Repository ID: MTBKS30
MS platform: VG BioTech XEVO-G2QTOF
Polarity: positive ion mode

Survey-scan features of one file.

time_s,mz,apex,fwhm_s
188,171.097,1.9e2,7
188,153.094,1.8e2,7
188,737.154,1.7e2,8
188,723.181,1.4e2,9
189,171.106,3.7e2,5
189,180.037,2.1e2,8
189,693.203,2.0e2,7
189,762.146,1.9e2,7
191,408.016,1.3e2,11
191,369.080,1.3e2,7
191,473.243,3.7e2,4
191,454.019,3.5e2,11
191,709.216,2.5e2,8
191,325.070,1.2e2,7
192,127.076,2.1e2,5
192,160.095,1.4e2,4
192,149.930,1.6e2,8
193,238.061,1.9e2,3
193,710.185,1.6e2,3
193,408.010,1.5e2,2
193,594.264,4.1e2,2
193,154.991,2.7e2,3
193,535.147,1.9e2,4
193,595.259,2.9e2,3
193,157.999,2.9e2,2
193,156.967,1.9e2,3
193,179.029,1.6e2,3
194,127.074,4.2e2,4
194,454.012,1.9e2,3
194,413.168,1.8e2,2
194,394.059,1.8e2,5
194,229.156,1.5e2,3
194,98.986,1.2e2,2
194,366.163,1.2e2,2
194,422.135,1.5e2,3
194,111.983,1.5e2,11
194,123.042,1.4e2,3
195,171.147,2.4e2,6
195,153.091,1.8e2,3
195,147.927,1.6e2,5
195,169.085,1.5e2,8
195,705.186,1.2e2,2
195,164.036,3.6e2,7
195,111.020,3.5e2,6
195,130.008,2.2e2,10
195,167.109,1.5e2,3
196,207.141,3.8e2,4
196,88.111,1.9e2,2
196,102.015,1.4e2,2
196,171.152,2.3e2,6
197,295.105,2.1e2,4
197,155.107,1.8e2,6
197,308.088,1.3e2,5
197,456.069,3.6e2,5
197,472.234,3.5e2,4
197,159.962,2.3e2,5
197,202.951,2.2e2,6
197,594.262,2.0e2,5
197,448.219,1.8e2,5
197,96.961,1.3e2,12
197,356.110,3.7e2,4
199,147.042,3.6e2,5
199,165.053,2.7e2,3
199,149.929,1.8e2,5
200,478.144,1.9e2,11
200,175.087,1.8e2,4
200,182.986,3.5e2,11
200,395.075,2.7e2,9
200,371.228,2.1e2,5
200,112.017,2.0e2,4
200,705.162,1.6e2,2
201,709.185,4.2e2,7
201,225.081,3.0e2,2
201,141.958,3.0e2,14
201,113.962,2.4e2,11
201,199.991,1.6e2,4
201,345.132,1.4e2,3
201,224.069,1.3e2,3
201,102.011,1.2e2,6
201,217.095,3.2e2,3
201,325.071,1.7e2,2
201,307.094,1.5e2,4
201,171.099,1.4e2,3
201,171.991,3.4e2,10
201,469.150,2.3e2,5
201,129.018,1.6e2,16
202,408.638,1.9e2,6
202,399.634,3.1e2,3
202,128.948,2.7e2,7
202,517.133,1.6e2,12
203,145.031,1.8e2,5
203,408.011,3.9e2,7
203,515.116,3.4e2,7
203,409.015,2.6e2,3
203,709.201,2.1e2,15
203,708.193,1.9e2,6
203,153.127,1.9e2,7
203,337.089,1.7e2,6
203,135.043,1.4e2,5
204,707.180,3.3e2,6
204,375.064,2.4e2,5
204,515.105,1.8e2,6
204,134.038,1.5e2,6
204,149.932,1.4e2,7
204,130.005,1.2e2,10
205,111.043,3.7e2,5
205,470.151,3.2e2,7
205,129.055,2.9e2,6
205,149.021,1.4e2,6
207,341.146,3.3e2,6
207,121.102,1.2e2,8
208,369.193,1.3e2,3
208,113.058,2.6e2,2
208,85.028,1.9e2,4
208,435.158,1.4e2,9
209,135.115,3.9e2,3
209,161.134,3.7e2,3
209,436.101,3.5e2,3
209,400.218,3.2e2,6
209,325.070,2.5e2,3
209,179.145,2.1e2,3
209,211.072,1.9e2,2
209,535.152,1.5e2,3
209,147.117,2.1e2,3
209,199.989,1.7e2,4
209,95.085,1.6e2,4
209,188.958,1.4e2,9
209,163.061,1.3e2,3
210,128.951,4.1e2,14
210,185.115,1.7e2,3
211,215.073,2.7e2,4
212,207.061,1.8e2,9
212,705.170,1.3e2,5
212,459.209,2.2e2,4
212,328.034,1.3e2,8
212,165.091,1.2e2,11
213,182.960,1.5e2,5
213,191.142,1.3e2,5
214,171.993,3.5e2,10
214,353.079,2.2e2,5
214,175.146,2.6e2,4
214,293.097,1.4e2,3
214,181.122,1.3e2,5
214,129.017,1.3e2,5
216,345.133,3.3e2,4
216,102.014,1.4e2,12
216,164.041,2.2e2,3
216,179.033,1.4e2,3
216,227.129,1.3e2,4
217,154.991,2.5e2,7
217,156.964,1.6e2,5
217,182.963,1.4e2,4
217,183.101,2.0e2,6
217,111.016,1.9e2,9
217,149.929,1.4e2,4
217,171.150,1.2e2,5
217,345.124,1.2e2,4
217,401.161,2.5e2,5
217,130.009,2.4e2,2
218,195.102,3.2e2,3
218,476.300,2.5e2,1
218,225.148,1.9e2,3
218,251.131,1.5e2,1
218,356.100,1.4e2,6
218,181.120,1.3e2,2
218,89.506,1.2e2,3
218,195.106,2.1e2,2
218,130.006,1.4e2,2
219,199.989,2.2e2,4
219,233.097,1.8e2,2
219,110.522,1.3e2,3
219,202.951,2.3e2,3
219,109.102,2.3e2,3
219,233.091,2.1e2,2
219,224.161,1.7e2,1
219,137.096,2.1e2,3
219,197.115,1.7e2,2
219,181.123,1.5e2,6
220,393.060,2.0e2,1
220,127.074,1.7e2,6
220,143.039,1.6e2,6
220,184.984,1.6e2,2
220,139.004,1.2e2,2
220,236.184,2.9e2,2
220,373.068,1.6e2,3
220,493.577,1.4e2,2
220,183.136,1.4e2,6
220,391.083,2.8e2,3
220,144.083,2.1e2,1
220,167.112,1.9e2,2
220,449.106,1.8e2,2
220,188.957,1.4e2,4
221,391.077,3.5e2,5
221,636.252,1.8e2,3
221,293.098,1.8e2,2
221,89.506,1.8e2,3
221,319.132,1.3e2,2
222,369.115,3.6e2,4
222,434.201,2.3e2,6
222,128.110,2.2e2,4
